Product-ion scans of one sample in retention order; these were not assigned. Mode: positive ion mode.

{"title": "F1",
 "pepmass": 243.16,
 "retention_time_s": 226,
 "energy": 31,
 "ms2": [[172.09, 100], [173.19, 11], [190.28, 1], [198.08, 73], [199.09, 10], [200.06, 86], [201.05, 7], [211.09, 1], [216.07, 15], [217.16, 2], [225.29, 5], [226.03, 29], [227.15, 4], [243.08, 14]]}

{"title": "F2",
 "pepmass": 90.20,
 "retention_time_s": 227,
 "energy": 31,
 "ms2": [[58.24, 3], [59.98, 3], [61.35, 33], [62.06, 74], [72.13, 100], [73.06, 3], [90.13, 3]]}

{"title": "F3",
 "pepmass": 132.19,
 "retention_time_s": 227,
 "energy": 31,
 "ms2": [[86.16, 100]]}

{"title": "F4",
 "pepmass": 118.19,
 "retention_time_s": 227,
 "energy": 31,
 "ms2": [[72.11, 100]]}

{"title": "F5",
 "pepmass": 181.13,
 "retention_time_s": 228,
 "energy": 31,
 "ms2": [[132.09, 4], [133.18, 64], [134.15, 100], [135.13, 23], [136.19, 1], [148.97, 29], [152.09, 1], [161.00, 2], [162.02, 5], [163.12, 6], [164.09, 1]]}

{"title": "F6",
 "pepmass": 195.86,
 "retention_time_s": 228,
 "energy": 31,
 "ms2": [[70.14, 1], [89.12, 3], [133.10, 2], [134.27, 3], [135.25, 2], [136.12, 1], [137.10, 2], [138.40, 1], [149.08, 3], [150.11, 2], [151.06, 4], [153.11, 1], [154.08, 2], [163.34, 17], [163.99, 100], [165.08, 1], [167.08, 4], [168.18, 3], [177.07, 11], [178.07, 10], [179.09, 3], [181.19, 1], [181.89, 1]]}

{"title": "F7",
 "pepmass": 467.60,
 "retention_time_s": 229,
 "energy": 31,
 "ms2": [[177.07, 3], [207.69, 2], [221.23, 3], [229.66, 6], [243.09, 2], [251.57, 8], [265.04, 2], [273.61, 13], [295.46, 8], [317.69, 6], [339.68, 2], [361.68, 2], [383.72, 1], [405.55, 2], [406.16, 2], [414.80, 6], [428.45, 1], [436.86, 6], [450.32, 100], [451.34, 1], [458.67, 69]]}

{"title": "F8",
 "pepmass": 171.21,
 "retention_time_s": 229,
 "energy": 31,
 "ms2": [[72.08, 12], [89.07, 100], [90.16, 2], [124.10, 1], [125.14, 2], [135.15, 1], [152.07, 9], [153.10, 7]]}

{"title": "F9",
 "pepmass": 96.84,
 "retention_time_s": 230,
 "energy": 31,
 "ms2": [[55.13, 32], [66.97, 10], [68.35, 5], [69.18, 81], [79.14, 100], [97.23, 9]]}

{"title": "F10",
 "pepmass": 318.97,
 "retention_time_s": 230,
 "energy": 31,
 "ms2": [[135.13, 1], [149.22, 1], [167.15, 12], [168.19, 2], [271.30, 3], [272.17, 32], [273.25, 6], [276.14, 2], [286.06, 2], [287.07, 1], [290.17, 3], [291.37, 2], [298.24, 1], [299.27, 3], [300.20, 100], [301.19, 12], [303.55, 1]]}

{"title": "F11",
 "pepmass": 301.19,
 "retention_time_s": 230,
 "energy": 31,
 "ms2": [[133.13, 61], [134.14, 100], [135.11, 2], [270.19, 2], [271.18, 12]]}

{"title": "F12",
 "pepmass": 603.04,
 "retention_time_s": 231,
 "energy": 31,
 "ms2": [[257.06, 2], [271.65, 3], [272.39, 5], [285.10, 4], [286.97, 4], [300.03, 4], [301.06, 38], [302.13, 100], [303.10, 58], [304.17, 3], [329.23, 2], [330.18, 3], [331.06, 3], [332.00, 2], [333.20, 2], [384.05, 3], [434.27, 5], [435.31, 4], [436.19, 3], [455.32, 3], [468.12, 2], [472.53, 2], [476.24, 2], [495.55, 2], [541.29, 2], [556.97, 3], [560.21, 2], [565.97, 4], [570.51, 3], [571.56, 3], [573.42, 2], [575.24, 3], [583.41, 7], [585.29, 7], [586.17, 3], [595.32, 3]]}

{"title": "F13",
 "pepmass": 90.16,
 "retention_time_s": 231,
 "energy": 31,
 "ms2": [[57.15, 4], [58.12, 1], [59.29, 2], [61.31, 42], [62.04, 69], [72.09, 100], [73.28, 2], [90.22, 2]]}

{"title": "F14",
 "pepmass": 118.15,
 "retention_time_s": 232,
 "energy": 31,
 "ms2": [[72.13, 100]]}

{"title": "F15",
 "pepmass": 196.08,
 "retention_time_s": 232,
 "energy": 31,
 "ms2": [[149.32, 7], [150.12, 100], [163.28, 5], [163.98, 21]]}

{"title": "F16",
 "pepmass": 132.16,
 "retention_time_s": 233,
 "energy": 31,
 "ms2": [[86.15, 100]]}

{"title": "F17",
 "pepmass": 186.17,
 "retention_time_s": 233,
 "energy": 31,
 "ms2": [[73.22, 2], [83.23, 2], [85.13, 3], [95.11, 2], [107.18, 4], [109.22, 4], [110.09, 81], [111.20, 10], [116.16, 3], [121.08, 2], [123.19, 17], [125.13, 7], [126.15, 12], [127.14, 3], [129.21, 4], [138.20, 5], [139.09, 13], [140.14, 19], [141.15, 10], [142.10, 2], [143.07, 8], [144.12, 5], [145.22, 3], [149.09, 9], [149.96, 2], [151.13, 16], [153.08, 12], [154.07, 8], [155.05, 7], [157.08, 20], [158.07, 7], [159.17, 4], [167.11, 95], [168.22, 44], [169.05, 100], [170.00, 16]]}

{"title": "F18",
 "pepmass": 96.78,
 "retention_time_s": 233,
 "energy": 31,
 "ms2": [[55.13, 45], [59.13, 1], [67.29, 4], [69.03, 89], [70.12, 1], [79.11, 100]]}

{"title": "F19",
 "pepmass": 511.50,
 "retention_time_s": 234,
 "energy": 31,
 "ms2": [[177.05, 4], [199.25, 2], [207.55, 3], [221.16, 8], [229.59, 12], [230.25, 1], [239.19, 1], [243.12, 4], [251.61, 13], [265.04, 5], [272.80, 1], [273.54, 17], [274.21, 2], [286.90, 1], [294.87, 2], [295.51, 10], [296.19, 1], [309.15, 3], [317.34, 8], [339.53, 4], [353.12, 2], [360.58, 2], [361.56, 2], [383.48, 2], [405.60, 1], [427.52, 2], [436.65, 1], [441.09, 1], [449.41, 2], [450.23, 4], [458.84, 9], [471.96, 2], [480.75, 8], [481.36, 2], [494.28, 100], [502.63, 12]]}

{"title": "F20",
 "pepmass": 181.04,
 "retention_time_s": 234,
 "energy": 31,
 "ms2": [[121.22, 1], [132.10, 3], [133.16, 57], [134.15, 100], [135.13, 20], [138.16, 1], [148.98, 31], [152.15, 2], [153.15, 1], [160.94, 2], [162.04, 5], [163.07, 11], [164.05, 2]]}

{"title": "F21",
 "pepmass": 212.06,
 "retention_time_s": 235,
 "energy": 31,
 "ms2": [[70.25, 4], [85.14, 3], [100.13, 4], [105.20, 4], [109.22, 6], [119.26, 3], [122.99, 5], [127.17, 3], [137.28, 5], [138.80, 10], [141.22, 7], [149.13, 42], [150.12, 8], [151.19, 5], [152.13, 7], [153.13, 4], [155.10, 8], [164.97, 12], [166.12, 21], [167.07, 24], [168.05, 5], [169.10, 15], [175.12, 10], [176.00, 8], [177.19, 22], [179.07, 16], [180.19, 14], [181.27, 6], [182.08, 4], [183.11, 24], [184.09, 11], [185.10, 9], [193.21, 100], [194.09, 80], [195.12, 33], [196.10, 4]]}

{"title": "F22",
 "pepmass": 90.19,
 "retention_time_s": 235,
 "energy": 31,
 "ms2": [[58.23, 2], [59.08, 3], [60.88, 12], [62.00, 64], [72.03, 100], [73.01, 4], [90.08, 1]]}

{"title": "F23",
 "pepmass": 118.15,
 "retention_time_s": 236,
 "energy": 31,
 "ms2": [[72.17, 100]]}

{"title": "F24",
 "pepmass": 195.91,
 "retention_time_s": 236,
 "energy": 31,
 "ms2": [[89.13, 1], [133.19, 2], [134.13, 3], [135.16, 2], [137.22, 2], [149.12, 3], [150.15, 13], [151.04, 4], [153.06, 1], [154.14, 3], [163.25, 23], [163.99, 100], [167.11, 3], [168.19, 2], [177.10, 7], [178.06, 7], [179.12, 2], [181.36, 1]]}

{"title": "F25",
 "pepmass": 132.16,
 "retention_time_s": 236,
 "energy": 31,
 "ms2": [[86.15, 100]]}

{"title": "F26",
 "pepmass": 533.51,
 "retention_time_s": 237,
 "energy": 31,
 "ms2": [[177.11, 5], [199.13, 2], [207.57, 4], [221.16, 8], [229.53, 12], [230.19, 2], [243.12, 5], [251.48, 19], [252.16, 2], [265.01, 4], [273.53, 17], [274.20, 4], [283.19, 2], [294.61, 2], [295.57, 13], [309.02, 3], [317.37, 7], [317.99, 2], [338.95, 2], [339.67, 5], [353.10, 3], [360.90, 2], [361.76, 2], [383.75, 2], [397.04, 3], [405.04, 1], [405.82, 2], [449.46, 2], [458.90, 2], [471.60, 5], [472.23, 3], [480.89, 14], [494.05, 3], [502.83, 19], [516.30, 100], [524.76, 9]]}

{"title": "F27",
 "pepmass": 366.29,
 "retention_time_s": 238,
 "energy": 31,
 "ms2": [[229.19, 2], [231.18, 1], [246.20, 2], [249.26, 1], [264.20, 9], [265.28, 1], [292.22, 4], [293.29, 7], [294.39, 1], [305.29, 5], [320.31, 100], [321.30, 20], [322.30, 7], [323.33, 1]]}

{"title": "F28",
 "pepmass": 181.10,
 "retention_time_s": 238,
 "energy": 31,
 "ms2": [[123.15, 3], [132.11, 3], [133.14, 60], [134.13, 100], [135.19, 22], [136.12, 1], [138.13, 1], [148.98, 38], [152.19, 3], [153.09, 1], [160.93, 2], [162.09, 6], [163.06, 14], [164.17, 2]]}

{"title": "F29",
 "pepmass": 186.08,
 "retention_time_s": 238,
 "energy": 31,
 "ms2": [[71.12, 3], [83.21, 6], [88.06, 20], [95.23, 2], [97.09, 3], [104.10, 2], [109.25, 5], [110.11, 71], [111.09, 10], [123.10, 23], [125.10, 5], [126.16, 12], [127.13, 4], [128.18, 2], [129.14, 4], [130.18, 2], [138.15, 5], [139.13, 19], [140.13, 12], [141.03, 8], [142.04, 4], [143.12, 7], [144.24, 4], [149.19, 9], [150.42, 6], [151.20, 12], [153.08, 17], [154.11, 19], [155.04, 4], [156.18, 3], [157.07, 20], [158.12, 7], [167.08, 100], [168.24, 52], [169.01, 96], [170.03, 20]]}

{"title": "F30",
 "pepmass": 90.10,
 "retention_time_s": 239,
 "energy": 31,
 "ms2": [[57.20, 4], [58.12, 3], [59.81, 4], [61.50, 61], [62.19, 49], [72.09, 100], [73.28, 3], [90.15, 5]]}

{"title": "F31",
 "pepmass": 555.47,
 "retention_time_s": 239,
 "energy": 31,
 "ms2": [[177.06, 7], [199.14, 3], [207.54, 5], [221.04, 11], [229.16, 4], [229.78, 11], [243.19, 5], [250.90, 2], [251.58, 15], [265.11, 7], [273.59, 22], [282.21, 2], [283.26, 2], [294.64, 2], [295.51, 14], [296.13, 2], [300.15, 2], [309.06, 5], [317.51, 7], [339.55, 3], [353.25, 3], [361.65, 3], [383.54, 3], [397.14, 3], [405.60, 3], [427.52, 4], [449.79, 4], [471.61, 3], [480.84, 2], [493.59, 4], [494.24, 5], [502.86, 19], [516.31, 3], [524.83, 16], [528.84, 2], [538.29, 100]]}

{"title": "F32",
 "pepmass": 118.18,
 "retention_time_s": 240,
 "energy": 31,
 "ms2": [[72.15, 100]]}

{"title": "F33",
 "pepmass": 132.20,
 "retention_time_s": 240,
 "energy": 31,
 "ms2": [[86.15, 100]]}

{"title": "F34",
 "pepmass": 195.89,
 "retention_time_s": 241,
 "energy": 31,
 "ms2": [[133.10, 2], [134.14, 4], [135.12, 2], [137.19, 1], [149.09, 2], [150.10, 5], [151.11, 4], [153.15, 1], [154.15, 2], [163.23, 19], [164.01, 100], [167.17, 2], [168.21, 1], [177.14, 7], [178.06, 6], [179.09, 2], [181.23, 1]]}

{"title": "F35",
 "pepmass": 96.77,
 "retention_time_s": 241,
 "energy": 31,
 "ms2": [[55.12, 59], [67.23, 2], [69.14, 95], [79.19, 100], [97.13, 4]]}

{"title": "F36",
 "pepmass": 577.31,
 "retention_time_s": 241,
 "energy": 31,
 "ms2": [[177.17, 5], [199.07, 4], [207.62, 4], [221.06, 10], [229.59, 10], [243.05, 5], [251.58, 13], [255.19, 6], [265.03, 7], [272.90, 2], [273.51, 13], [274.16, 2], [282.20, 2], [283.28, 2], [294.87, 2], [295.54, 11], [309.02, 5], [317.59, 7], [339.50, 4], [353.09, 4], [361.70, 2], [383.02, 2], [397.12, 2], [405.74, 2], [427.72, 5], [449.49, 1], [471.51, 5], [493.77, 4], [502.70, 2], [515.56, 4], [516.33, 2], [524.89, 12], [538.12, 4], [546.85, 15], [559.73, 9], [560.43, 100]]}

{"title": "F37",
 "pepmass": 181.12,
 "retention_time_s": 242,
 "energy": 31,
 "ms2": [[121.18, 1], [123.08, 2], [132.32, 4], [133.15, 68], [134.13, 100], [135.13, 25], [136.18, 1], [138.17, 1], [149.04, 36], [152.17, 2], [153.05, 1], [160.99, 3], [162.01, 6], [163.04, 10], [164.18, 2]]}

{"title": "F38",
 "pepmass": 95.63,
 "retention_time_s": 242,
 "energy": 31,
 "ms2": [[67.08, 100], [68.15, 67], [79.23, 27], [80.90, 10]]}

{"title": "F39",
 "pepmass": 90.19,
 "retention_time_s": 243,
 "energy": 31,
 "ms2": [[58.04, 4], [59.09, 3], [60.48, 11], [61.57, 55], [62.20, 45], [72.15, 100], [73.10, 5], [74.01, 1], [75.71, 1], [90.11, 4]]}

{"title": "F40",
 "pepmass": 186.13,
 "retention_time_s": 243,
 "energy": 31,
 "ms2": [[71.21, 3], [83.16, 3], [85.12, 3], [88.19, 3], [97.18, 2], [109.36, 7], [110.11, 73], [111.20, 8], [114.11, 2], [123.12, 19], [124.16, 2], [125.18, 5], [126.08, 14], [127.17, 4], [129.15, 4], [130.27, 3], [138.14, 4], [139.25, 18], [140.13, 16], [141.09, 11], [142.10, 5], [143.12, 11], [144.12, 3], [149.15, 12], [150.08, 2], [151.14, 14], [153.01, 11], [154.06, 12], [155.03, 7], [157.16, 24], [158.09, 10], [159.05, 3], [167.06, 100], [168.22, 54], [169.07, 82], [170.14, 10]]}

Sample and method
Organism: Rattus norvegicus
MS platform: Thermo Q Exactive Orbitrap
Material: brain tissue
Method: positive mode, reversed phase C18-PFP
This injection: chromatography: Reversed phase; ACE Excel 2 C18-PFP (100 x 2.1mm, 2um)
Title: Cocaine administration and withdrawal
Accession: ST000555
